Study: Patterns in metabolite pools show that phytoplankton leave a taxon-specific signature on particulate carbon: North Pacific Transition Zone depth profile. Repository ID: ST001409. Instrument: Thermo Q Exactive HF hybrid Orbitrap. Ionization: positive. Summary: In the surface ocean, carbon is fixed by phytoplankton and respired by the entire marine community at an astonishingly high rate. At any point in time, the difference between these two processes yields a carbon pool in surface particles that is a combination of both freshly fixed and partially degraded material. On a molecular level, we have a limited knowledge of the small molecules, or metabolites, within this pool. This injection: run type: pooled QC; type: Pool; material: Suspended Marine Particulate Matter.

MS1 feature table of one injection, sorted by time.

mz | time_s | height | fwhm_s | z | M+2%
336.326 | 927 | 2.5e4 | 108 | - | -
827.947 | 928 | 5.9e4 | 34 | - | -
599.955 | 930 | 3.0e4 | 39 | - | -
169.086 | 931 | 2.5e4 | 37 | - | -
597.959 | 932 | 1.1e5 | 45 | - | -
113.035 | 932 | 3.3e4 | 118 | - | -
147.076 | 932 | 3.3e4 | 53 | - | -
210.113 | 932 | 2.6e4 | 152 | - | -
189.160 | 933 | 1.3e5 | 16 | - | -
714.950 | 933 | 3.7e4 | 39 | - | -
169.122 | 933 | 2.6e4 | 105 | - | -
398.994 | 935 | 3.6e4 | 62 | - | -
482.965 | 940 | 9.6e4 | 46 | - | -
192.888 | 944 | 5.9e4 | 245 | - | -
138.091 | 944 | 2.8e4 | 157 | - | -
367.971 | 946 | 1.1e5 | 52 | - | -
602.915 | 948 | 5.2e4 | 52 | - | -
716.847 | 948 | 5.0e4 | 41 | - | -
133.097 | 948 | 4.9e4 | 33 | - | -
136.076 | 949 | 3.0e4 | 242 | - | -
73.077 | 950 | 3.5e4 | 116 | - | -
721.802 | 951 | 2.8e4 | 67 | - | -
167.123 | 952 | 5.7e4 | 21 | - | -
717.909 | 952 | 4.5e4 | 43 | - | -
265.104 | 954 | 2.8e4 | 198 | - | -
487.921 | 957 | 5.6e4 | 53 | - | -
601.853 | 958 | 6.0e4 | 59 | - | -
116.082 | 958 | 4.3e4 | 107 | - | -
89.035 | 958 | 2.8e4 | 63 | - | -
486.859 | 960 | 8.8e4 | 70 | - | -
384.221 | 960 | 2.7e4 | 165 | - | -
126.055 | 961 | 2.5e4 | 90 | - | -
158.081 | 962 | 2.6e4 | 150 | - | -
372.927 | 963 | 6.5e4 | 73 | - | -
156.102 | 967 | 2.7e4 | 66 | - | -
85.040 | 967 | 2.6e4 | 276 | - | -
607.870 | 971 | 2.6e4 | 64 | - | -
285.030 | 972 | 3.6e4 | 82 | - | -
132.077 | 972 | 2.9e4 | 254 | - | -
308.091 | 974 | 3.7e4 | 10 | - | -
